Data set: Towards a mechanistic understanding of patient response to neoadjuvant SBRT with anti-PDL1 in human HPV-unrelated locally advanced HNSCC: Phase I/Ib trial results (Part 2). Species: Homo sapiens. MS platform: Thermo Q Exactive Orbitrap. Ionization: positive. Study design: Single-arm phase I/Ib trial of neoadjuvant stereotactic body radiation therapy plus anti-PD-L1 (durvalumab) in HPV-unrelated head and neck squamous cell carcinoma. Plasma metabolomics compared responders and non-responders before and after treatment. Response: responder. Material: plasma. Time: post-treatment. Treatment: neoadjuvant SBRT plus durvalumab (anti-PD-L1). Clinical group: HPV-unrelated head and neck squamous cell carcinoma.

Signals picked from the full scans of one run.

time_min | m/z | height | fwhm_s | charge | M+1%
0.87 | 147.029 | 7.1e6 | 3 | 1 | 6
0.87 | 139.003 | 4.8e6 | 3 | 1 | 5
0.87 | 659.834 | 4.1e6 | 4 | 1 | 14
0.87 | 441.978 | 3.6e6 | 3 | - | -
0.87 | 137.046 | 3.5e6 | 2 | 1 | 5
0.87 | 437.972 | 2.9e6 | 4 | 1 | 34
0.87 | 440.980 | 2.7e6 | 3 | - | -
0.87 | 407.043 | 2.0e6 | 2 | 1 | 10
0.87 | 157.013 | 1.7e6 | 3 | 1 | 6
0.87 | 293.097 | 1.7e6 | 4 | 1 | 11
0.87 | 442.975 | 1.0e6 | 3 | 1 | 21
0.87 | 428.977 | 8.6e5 | 4 | 1 | 16
0.87 | 409.019 | 8.2e5 | 4 | 1 | 15
0.87 | 230.990 | 5.4e5 | 3 | - | -
0.87 | 150.058 | 5.1e5 | 2 | - | -
0.87 | 129.018 | 8.0e6 | 3 | 1 | 5
0.87 | 182.081 | 1.6e6 | 2 | 1 | 10
0.87 | 111.008 | 8.9e5 | 3 | 1 | 6
0.87 | 136.076 | 6.3e5 | 4 | 1 | 7
0.89 | 290.978 | 1.8e6 | 10 | - | -
0.89 | 289.980 | 1.1e6 | 11 | - | -
0.89 | 287.980 | 5.4e5 | 11 | 1 | 13
0.90 | 745.871 | 8.6e5 | 10 | 1 | 18
0.93 | 242.982 | 1.7e6 | 15 | 1 | 7
0.96 | 125.107 | 1.0e6 | 3 | 1 | 8
1.02 | 132.102 | 4.2e6 | 12 | 1 | 6
1.02 | 184.985 | 1.7e6 | 29 | - | -
1.03 | 185.983 | 3.0e6 | 32 | - | -
1.03 | 102.091 | 1.8e6 | 23 | 1 | 6
1.03 | 82.065 | 1.2e6 | 26 | - | -
1.03 | 144.957 | 6.6e5 | 33 | - | -
1.03 | 175.955 | 5.7e5 | 24 | - | -
1.06 | 80.049 | 3.2e6 | 25 | - | -
1.06 | 99.512 | 1.5e6 | 36 | - | -
1.06 | 116.962 | 9.7e5 | 35 | - | -
1.07 | 100.510 | 5.9e5 | 35 | - | -
1.09 | 346.009 | 5.1e5 | 31 | 1 | 13
1.10 | 113.964 | 8.2e5 | 32 | - | -
1.13 | 115.964 | 6.7e5 | 35 | - | -
1.16 | 100.011 | 2.6e6 | 35 | - | -
1.17 | 98.512 | 8.6e5 | 35 | - | -
1.19 | 139.988 | 2.6e6 | 29 | - | -
1.19 | 140.986 | 1.7e6 | 29 | - | -
1.19 | 141.983 | 9.5e5 | 29 | - | -
1.19 | 143.040 | 6.1e5 | 28 | - | -
1.20 | 182.985 | 9.6e5 | 28 | - | -
1.20 | 110.020 | 9.5e5 | 28 | - | -
1.20 | 186.981 | 6.1e5 | 30 | 1 | 6
1.27 | 85.076 | 5.1e5 | 37 | - | -
1.33 | 139.982 | 1.3e6 | 20 | - | -
1.33 | 158.961 | 5.8e5 | 27 | - | -
1.34 | 505.906 | 4.3e6 | 26 | - | -
1.34 | 717.699 | 4.9e5 | 29 | - | -
1.38 | 506.909 | 5.2e5 | 17 | - | -
1.43 | 488.880 | 8.2e5 | 25 | 1 | 13
1.49 | 360.967 | 2.6e7 | 10 | 1 | 11
1.49 | 233.055 | 3.7e6 | 9 | 1 | 10
1.49 | 318.957 | 9.1e5 | 10 | - | -
1.50 | 614.776 | 1.9e7 | 12 | 1 | 12
1.50 | 674.834 | 1.7e6 | 9 | 1 | 18
1.52 | 631.802 | 1.5e8 | 18 | 1 | 13
1.52 | 192.053 | 5.2e5 | 10 | - | -
1.55 | 102.091 | 1.1e6 | 17 | 1 | 6
1.56 | 166.086 | 1.9e6 | 5 | 1 | 11
1.56 | 120.081 | 8.9e5 | 6 | 1 | 9
1.62 | 105.091 | 1.2e6 | 15 | - | -
1.63 | 87.080 | 2.8e6 | 18 | 1 | 5
1.69 | 102.128 | 1.0e6 | 2 | 1 | 7
1.70 | 366.111 | 1.7e6 | 1 | 1 | 16
1.70 | 349.085 | 6.7e5 | 1 | - | -
1.72 | 144.982 | 6.8e7 | 2 | 1 | 4
1.72 | 121.966 | 3.0e6 | 1 | - | -
1.72 | 103.955 | 2.9e6 | 2 | - | -
1.72 | 123.964 | 1.3e6 | 1 | - | -
1.72 | 105.954 | 1.3e6 | 1 | - | -
1.72 | 189.980 | 7.1e5 | 2 | - | -
1.72 | 232.154 | 6.9e5 | 1 | - | -
1.72 | 153.139 | 5.0e5 | 3 | - | -
1.72 | 135.102 | 1.3e6 | 2 | 1 | 6
1.72 | 185.128 | 1.1e6 | 1 | 1 | 11
1.72 | 152.128 | 7.5e5 | 2 | - | -
1.72 | 239.149 | 6.8e5 | 1 | - | -
1.72 | 117.091 | 6.7e5 | 2 | - | -
1.73 | 188.070 | 2.6e7 | 1 | 1 | 12
1.73 | 205.097 | 2.2e7 | 1 | 1 | 12
1.73 | 181.072 | 5.6e6 | 2 | 1 | 6
1.73 | 818.866 | 2.3e6 | 1 | 1 | 26
1.73 | 178.134 | 2.3e6 | 1 | 1 | 10
1.73 | 146.060 | 1.2e6 | 1 | 1 | 16
1.73 | 157.083 | 7.5e5 | 2 | - | -
1.73 | 159.092 | 6.4e5 | 1 | - | -
1.73 | 144.081 | 5.7e5 | 1 | - | -
1.74 | 245.009 | 2.5e6 | 1 | 1 | 7
1.74 | 244.011 | 1.6e6 | 1 | - | -
1.74 | 285.037 | 1.2e6 | 1 | - | -
1.74 | 163.133 | 1.1e6 | 61 | - | -
1.74 | 209.138 | 1.1e6 | 1 | - | -
1.74 | 129.055 | 9.8e5 | 1 | - | -
1.74 | 149.023 | 9.2e5 | 61 | - | -
1.74 | 279.159 | 8.9e5 | 61 | - | -
1.74 | 101.060 | 8.8e5 | 1 | - | -
1.74 | 300.201 | 8.8e5 | 1 | - | -
1.74 | 286.035 | 7.6e5 | 2 | - | -
1.74 | 111.044 | 6.9e5 | 1 | - | -
1.74 | 246.007 | 6.1e5 | 1 | - | -
1.74 | 314.180 | 5.8e5 | 1 | - | -
1.74 | 242.011 | 5.7e5 | 2 | - | -
1.74 | 169.047 | 5.1e5 | 1 | - | -
1.74 | 283.175 | 4.7e5 | 1 | - | -
1.74 | 505.906 | 3.6e6 | 1 | 1 | 11
1.74 | 185.983 | 3.0e6 | 7 | 1 | 5
1.74 | 344.228 | 2.3e6 | 1 | 1 | 12
1.74 | 140.986 | 2.2e6 | 5 | - | -
1.74 | 118.086 | 2.0e6 | 3 | 1 | 4
1.74 | 247.144 | 1.8e6 | 1 | 1 | 14
1.74 | 184.985 | 1.6e6 | 8 | - | -
1.74 | 253.164 | 1.2e6 | 2 | - | -
1.74 | 246.170 | 1.1e6 | 1 | - | -
1.74 | 182.985 | 1.0e6 | 7 | - | -
1.74 | 358.207 | 9.7e5 | 1 | - | -
1.74 | 227.175 | 7.6e5 | 2 | - | -
1.74 | 216.981 | 6.9e5 | 4 | - | -
1.74 | 175.955 | 5.9e5 | 4 | - | -
1.74 | 100.076 | 5.3e5 | 3 | - | -
1.74 | 346.009 | 5.2e5 | 7 | 1 | 12
1.74 | 488.880 | 4.9e5 | 1 | - | -
1.75 | 388.254 | 2.3e6 | 1 | 1 | 16
1.75 | 402.233 | 7.8e5 | 1 | 1 | 14
1.75 | 207.149 | 7.6e5 | 1 | - | -
1.75 | 186.981 | 5.7e5 | 8 | - | -
1.75 | 80.049 | 4.9e6 | 17 | 1 | 5
1.75 | 486.864 | 3.7e6 | 2 | 1 | 11
1.75 | 503.890 | 1.4e6 | 2 | 1 | 12
1.75 | 432.280 | 1.1e6 | 2 | - | -
1.75 | 130.159 | 9.7e5 | 1 | - | -
1.75 | 476.306 | 6.1e5 | 2 | - | -
1.75 | 446.259 | 4.9e5 | 1 | - | -
1.76 | 82.065 | 2.2e6 | 8 | - | -
1.76 | 223.154 | 1.2e6 | 2 | - | -
1.76 | 79.042 | 5.7e5 | 8 | - | -
1.76 | 235.180 | 1.3e7 | 1 | 1 | 14
1.76 | 195.087 | 4.6e6 | 2 | 1 | 8
1.76 | 265.118 | 2.2e6 | 2 | 1 | 17
1.76 | 340.259 | 7.6e5 | 1 | - | -
1.77 | 84.081 | 5.0e7 | 7 | 1 | 6
1.77 | 129.102 | 4.2e6 | 1 | - | -
1.77 | 267.180 | 1.2e6 | 2 | - | -
1.77 | 328.233 | 7.9e5 | 1 | - | -
1.77 | 453.343 | 6.4e5 | 1 | - | -
1.77 | 187.096 | 1.7e8 | 2 | 1 | 10
1.77 | 205.107 | 3.1e7 | 2 | 1 | 9
1.77 | 222.133 | 6.4e6 | 2 | 1 | 9
1.77 | 129.054 | 4.9e6 | 2 | 1 | 5
1.77 | 101.060 | 3.4e6 | 2 | - | -
1.77 | 139.075 | 3.3e6 | 3 | 1 | 7
1.77 | 111.044 | 3.1e6 | 2 | - | -
1.77 | 303.050 | 2.1e6 | 2 | - | -
1.77 | 302.053 | 2.0e6 | 2 | - | -
1.77 | 147.065 | 1.5e6 | 2 | - | -
1.77 | 83.049 | 9.9e5 | 2 | - | -
1.77 | 372.259 | 5.2e5 | 1 | - | -
1.77 | 300.052 | 4.8e5 | 2 | - | -
1.78 | 227.089 | 3.7e7 | 2 | 1 | 10
1.78 | 466.124 | 2.3e6 | 1 | - | -
1.78 | 465.126 | 2.2e6 | 1 | - | -
1.78 | 431.188 | 1.3e6 | 2 | 1 | 22
1.78 | 467.121 | 7.9e5 | 1 | 1 | 26
1.78 | 169.086 | 7.5e5 | 2 | - | -
1.78 | 304.047 | 7.1e5 | 2 | - | -
1.78 | 463.125 | 6.7e5 | 1 | - | -
1.78 | 300.029 | 4.8e5 | 2 | - | -
1.78 | 589.792 | 2.0e6 | 2 | 1 | 10
1.78 | 572.765 | 7.1e5 | 2 | - | -
1.79 | 286.201 | 2.7e6 | 2 | 1 | 15
1.79 | 218.211 | 1.5e6 | 1 | - | -
1.80 | 225.088 | 1.3e6 | 2 | - | -
1.80 | 281.195 | 5.6e5 | 2 | - | -
1.80 | 185.983 | 3.2e6 | 3 | 1 | 4
1.80 | 184.985 | 1.9e6 | 3 | - | -
1.80 | 216.981 | 9.7e5 | 3 | - | -
1.80 | 342.248 | 7.1e5 | 1 | - | -
1.80 | 386.274 | 6.7e5 | 1 | - | -
1.80 | 186.981 | 6.4e5 | 3 | - | -
1.80 | 226.012 | 5.6e5 | 3 | - | -
1.80 | 167.047 | 4.7e5 | 2 | - | -
1.81 | 310.201 | 1.3e6 | 2 | 1 | 18
1.81 | 135.084 | 1.1e6 | 4 | - | -
1.81 | 91.006 | 7.0e5 | 4 | - | -
1.81 | 90.507 | 6.4e5 | 4 | - | -
1.81 | 114.091 | 3.1e7 | 2 | 1 | 7
1.82 | 288.216 | 1.0e6 | 1 | - | -
1.82 | 167.998 | 5.6e5 | 4 | - | -
1.82 | 245.138 | 4.2e7 | 2 | 1 | 13
1.82 | 285.130 | 1.1e7 | 2 | 1 | 13
1.82 | 111.020 | 1.1e7 | 4 | 1 | 6
1.82 | 111.519 | 1.0e7 | 4 | - | -
1.82 | 112.018 | 4.2e6 | 4 | - | -
1.82 | 139.988 | 3.9e6 | 3 | 1 | 4
1.82 | 157.988 | 3.3e6 | 4 | 1 | 4
1.82 | 280.175 | 3.2e6 | 2 | 1 | 11
